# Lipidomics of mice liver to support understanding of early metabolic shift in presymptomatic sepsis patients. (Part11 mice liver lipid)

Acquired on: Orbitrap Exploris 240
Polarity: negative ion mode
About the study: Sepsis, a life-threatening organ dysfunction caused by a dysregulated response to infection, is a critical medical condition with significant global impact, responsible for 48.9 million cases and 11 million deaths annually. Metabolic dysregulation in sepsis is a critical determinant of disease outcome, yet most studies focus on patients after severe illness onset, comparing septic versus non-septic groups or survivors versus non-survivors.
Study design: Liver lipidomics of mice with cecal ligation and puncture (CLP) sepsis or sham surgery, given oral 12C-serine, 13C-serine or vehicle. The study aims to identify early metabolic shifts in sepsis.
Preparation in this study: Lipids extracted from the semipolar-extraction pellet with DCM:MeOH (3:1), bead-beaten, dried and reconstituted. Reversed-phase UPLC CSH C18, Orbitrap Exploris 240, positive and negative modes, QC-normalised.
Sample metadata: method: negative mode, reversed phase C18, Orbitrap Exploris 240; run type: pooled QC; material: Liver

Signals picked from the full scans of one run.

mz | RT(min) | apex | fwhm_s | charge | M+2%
828.480 | 5.34 | 3.2e5 | 3 | - | -
732.177 | 5.34 | 2.4e5 | 6 | - | -
890.449 | 5.34 | 2.2e5 | 3 | - | -
729.178 | 5.35 | 8.1e5 | 10 | 1 | -
898.560 | 5.36 | 1.1e6 | 6 | 1 | 17
981.127 | 5.37 | 1.8e5 | 6 | - | -
731.176 | 5.38 | 3.5e5 | 20 | - | -
929.132 | 5.40 | 1.6e6 | 5 | 1 | -
832.099 | 5.40 | 1.1e6 | 7 | - | -
760.492 | 5.40 | 4.1e5 | 7 | 1 | -
863.157 | 5.40 | 3.7e5 | 7 | 1 | 66
842.127 | 5.40 | 3.7e5 | 7 | 1 | 50
1419.377 | 5.40 | 3.2e5 | 5 | 1 | -
874.050 | 5.40 | 1.9e5 | 7 | - | -
1438.299 | 5.40 | 1.8e5 | 5 | 1 | -
1007.148 | 5.41 | 1.6e6 | 7 | 1 | -
956.151 | 5.41 | 1.4e6 | 6 | 1 | 73
785.180 | 5.41 | 9.7e5 | 7 | 1 | 49
814.041 | 5.41 | 6.7e5 | 7 | 1 | 59
812.041 | 5.41 | 4.8e5 | 7 | 1 | -
1028.049 | 5.41 | 4.5e5 | 7 | 1 | 108
1421.377 | 5.41 | 4.4e5 | 5 | 1 | 42
741.213 | 5.41 | 4.1e5 | 5 | 1 | 42
952.139 | 5.41 | 4.0e5 | 6 | - | -
1020.018 | 5.41 | 3.9e5 | 6 | 1 | 54
827.227 | 5.41 | 3.3e5 | 7 | 1 | 46
985.049 | 5.41 | 2.4e5 | 5 | 1 | 35
857.181 | 5.41 | 2.0e5 | 7 | 1 | -
847.075 | 5.41 | 1.8e5 | 7 | 1 | -
983.051 | 5.41 | 1.8e5 | 6 | 1 | -
837.046 | 5.41 | 1.7e5 | 5 | 1 | -
822.070 | 5.42 | 1.6e6 | 7 | 1 | 104
834.097 | 5.42 | 8.3e5 | 7 | 1 | 26
297.047 | 5.42 | 6.0e5 | 6 | 1 | 15
939.161 | 5.42 | 5.1e5 | 5 | 1 | 65
877.149 | 5.42 | 4.6e5 | 7 | 1 | 29
793.170 | 5.42 | 3.6e5 | 5 | 1 | 66
1018.020 | 5.42 | 3.3e5 | 6 | 1 | -
849.113 | 5.42 | 2.9e5 | 7 | 1 | 73
371.066 | 5.42 | 2.5e5 | 6 | 1 | -
983.125 | 5.42 | 2.2e5 | 5 | 1 | 29
872.052 | 5.42 | 1.6e5 | 8 | 1 | -
832.513 | 5.44 | 2.1e5 | 8 | - | -
882.054 | 5.44 | 1.6e5 | 5 | - | -
883.054 | 5.45 | 1.6e5 | 3 | - | -
221.842 | 5.48 | 2.3e5 | 32 | - | -
219.845 | 5.49 | 3.5e5 | 32 | - | -
893.087 | 5.49 | 2.3e5 | 7 | - | -
886.053 | 5.49 | 1.7e5 | 16 | - | -
885.053 | 5.49 | 1.6e5 | 15 | - | -
925.505 | 5.50 | 7.8e5 | 5 | 1 | 19
987.475 | 5.50 | 5.1e5 | 5 | 1 | 20
894.086 | 5.50 | 3.1e5 | 12 | - | -
734.477 | 5.50 | 2.2e5 | 5 | - | -
954.124 | 5.51 | 6.6e5 | 5 | - | -
802.121 | 5.51 | 4.6e5 | 6 | - | -
671.099 | 5.51 | 3.7e5 | 5 | 1 | 54
993.491 | 5.51 | 3.4e5 | 5 | 1 | -
653.088 | 5.51 | 3.3e5 | 5 | 1 | 40
956.122 | 5.51 | 2.5e5 | 3 | 1 | -
1067.113 | 5.51 | 1.9e5 | 8 | 1 | 94
872.084 | 5.51 | 1.8e5 | 7 | - | -
917.023 | 5.51 | 1.7e5 | 5 | 1 | -
831.113 | 5.53 | 7.6e5 | 7 | 1 | -
833.035 | 5.53 | 5.5e5 | 7 | - | -
811.127 | 5.53 | 5.4e5 | 5 | 1 | 39
909.090 | 5.53 | 5.3e5 | 5 | 1 | 60
815.138 | 5.53 | 5.0e5 | 6 | - | -
1055.463 | 5.53 | 3.1e5 | 5 | 1 | -
203.074 | 5.53 | 2.9e5 | 5 | - | -
201.071 | 5.53 | 2.7e5 | 4 | - | -
203.082 | 5.53 | 2.5e5 | 5 | - | -
927.094 | 5.53 | 1.9e5 | 5 | - | -
835.033 | 5.54 | 5.7e5 | 6 | 1 | 50
816.140 | 5.54 | 4.6e5 | 5 | - | -
203.087 | 5.54 | 4.3e5 | 6 | - | -
817.139 | 5.54 | 4.0e5 | 5 | 1 | 27
1487.283 | 5.54 | 3.4e5 | 3 | 1 | -
798.528 | 5.54 | 3.1e5 | 7 | 1 | -
928.014 | 5.54 | 2.9e5 | 6 | 1 | 110
843.027 | 5.54 | 1.8e5 | 5 | - | -
834.036 | 5.55 | 5.0e5 | 7 | - | -
892.083 | 5.55 | 3.9e5 | 9 | - | -
901.037 | 5.55 | 3.0e5 | 6 | 1 | 68
902.114 | 5.55 | 2.9e5 | 7 | 1 | 87
895.085 | 5.55 | 2.5e5 | 8 | - | -
876.039 | 5.55 | 2.1e5 | 7 | 1 | -
928.095 | 5.55 | 1.8e5 | 5 | - | -
891.009 | 5.56 | 3.4e5 | 3 | 1 | 78
736.492 | 5.60 | 9.0e5 | 7 | 1 | 13
885.196 | 5.61 | 2.4e5 | 5 | 1 | 86
1028.049 | 5.63 | 9.2e5 | 7 | 1 | 106
1020.018 | 5.63 | 4.9e5 | 7 | 1 | 53
341.049 | 5.63 | 4.0e5 | 39 | - | -
1018.020 | 5.63 | 2.8e5 | 8 | 1 | -
1055.130 | 5.65 | 6.0e5 | 6 | 1 | 68
1038.079 | 5.65 | 5.9e5 | 5 | 1 | 77
983.050 | 5.65 | 4.3e5 | 6 | 1 | 89
755.133 | 5.65 | 3.7e5 | 5 | 1 | 33
1004.518 | 5.65 | 3.5e5 | 7 | 1 | -
